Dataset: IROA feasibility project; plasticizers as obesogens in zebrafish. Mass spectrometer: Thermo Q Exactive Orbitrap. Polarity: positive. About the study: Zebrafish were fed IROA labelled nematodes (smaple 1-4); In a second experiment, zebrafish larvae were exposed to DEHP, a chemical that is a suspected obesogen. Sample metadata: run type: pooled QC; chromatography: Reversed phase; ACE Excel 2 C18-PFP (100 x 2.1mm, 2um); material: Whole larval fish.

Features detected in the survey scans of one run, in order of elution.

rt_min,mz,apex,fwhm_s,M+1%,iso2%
9.25,175.573,7.4e5,4,18,-
9.25,528.280,4.1e5,2,54,-
9.25,227.058,2.1e5,3,-,-
9.25,173.080,1.5e5,2,-,-
9.25,141.072,1.5e5,4,-,-
9.25,134.547,9.8e5,4,-,-
9.25,269.052,1.3e5,3,-,-
9.25,147.071,3.4e5,4,-,-
9.25,283.050,2.4e5,4,-,-
9.26,268.085,5.9e5,4,-,-
9.26,144.054,4.8e5,4,-,-
9.26,167.106,2.8e5,6,-,-
9.26,180.033,1.7e5,4,-,-
9.26,352.165,1.6e5,2,22,-
9.26,201.096,2.2e5,1,20,-
9.27,235.093,9.6e5,2,15,-
9.27,230.138,4.9e5,2,11,-
9.27,177.091,2.6e5,2,13,-
9.27,121.101,2.9e5,2,9,-
9.27,198.209,2.4e5,26,-,-
9.27,148.070,3.7e5,2,-,-
9.27,159.578,3.7e5,2,15,-
9.28,89.507,1.6e5,3,-,-
9.29,82.022,1.9e5,2,-,-
9.29,147.062,1.3e6,2,-,-
9.29,137.096,5.6e5,2,10,-
9.29,190.143,2.6e5,2,10,-
9.29,147.564,2.0e5,2,-,-
9.30,135.554,6.5e5,2,-,-
9.30,127.112,2.4e5,2,11,-
9.30,274.164,1.6e5,3,16,-
9.30,183.065,1.4e5,2,13,-
9.30,126.549,1.4e5,2,-,-
9.31,253.120,1.4e6,2,11,-
9.31,275.102,7.9e5,2,12,-
9.31,279.120,2.4e5,4,17,-
9.31,149.059,1.7e5,2,-,-
9.31,84.960,1.6e5,27,-,-
9.32,89.507,1.8e5,4,-,-
9.34,98.512,1.2e6,89,-,-
9.34,171.992,3.5e5,88,5,-
9.34,201.112,2.6e5,4,10,-
9.34,223.093,2.3e5,2,12,-
9.35,183.078,5.7e5,2,7,-
9.35,79.018,6.5e5,24,-,-
9.35,158.961,5.3e5,71,-,-
9.35,170.575,3.0e5,2,16,-
9.35,99.513,2.6e5,88,-,-
9.35,283.152,1.9e5,2,13,-
9.35,157.086,4.6e5,2,11,-
9.35,130.966,1.8e5,80,-,-
9.36,167.012,1.4e6,88,-,-
9.36,237.109,1.3e6,2,12,1
9.36,197.117,8.9e5,2,12,-
9.36,168.068,4.9e5,2,16,-
9.36,179.107,3.6e5,2,13,-
9.36,156.559,2.2e5,2,15,-
9.36,151.112,2.0e5,2,11,-
9.36,260.185,1.9e5,2,16,-
9.36,246.169,1.6e5,3,-,-
9.36,185.023,1.6e5,45,-,-
9.36,182.985,1.5e5,104,-,-
9.36,171.149,1.4e6,2,9,-
9.36,73.065,2.6e5,3,5,-
9.36,236.186,2.0e5,3,14,-
9.37,319.128,2.0e5,2,21,10
9.37,156.067,1.6e5,3,19,-
9.37,100.029,1.5e5,88,-,-
9.37,208.154,7.6e5,3,9,-
9.37,131.106,6.6e5,3,8,17
9.37,143.997,4.3e5,26,-,-
9.37,113.060,3.0e5,2,7,-
9.37,145.035,1.4e5,25,-,-
9.38,206.081,1.6e5,2,12,-
9.38,89.507,2.0e5,3,-,-
9.39,199.987,2.1e5,88,-,-
9.39,111.020,7.3e5,235,-,-
9.41,251.125,1.7e5,3,13,-
9.42,251.162,1.4e5,2,-,-
9.42,243.157,2.0e5,2,-,-
9.42,271.153,1.4e5,3,-,-
9.42,173.117,1.2e6,2,10,-
9.42,195.099,1.0e6,2,11,-
9.42,91.027,9.8e5,88,-,-
9.42,147.062,9.4e5,2,-,-
9.42,137.096,5.7e5,3,11,-
9.42,135.554,4.3e5,2,-,-
9.42,89.507,2.0e5,3,-,-
9.42,147.564,1.5e5,2,-,-
9.45,267.120,2.8e5,3,-,-
9.45,278.211,1.7e5,2,21,-
9.45,97.991,1.6e5,123,-,-
9.46,92.522,4.0e5,25,-,-
9.46,223.133,3.2e5,4,14,-
9.46,91.024,1.7e5,25,-,-
9.46,245.114,1.6e5,4,16,-
9.47,110.020,1.3e6,130,-,-
9.47,70.013,9.1e5,26,-,-
9.47,82.537,5.0e5,44,-,-
9.48,198.149,1.6e5,2,12,-
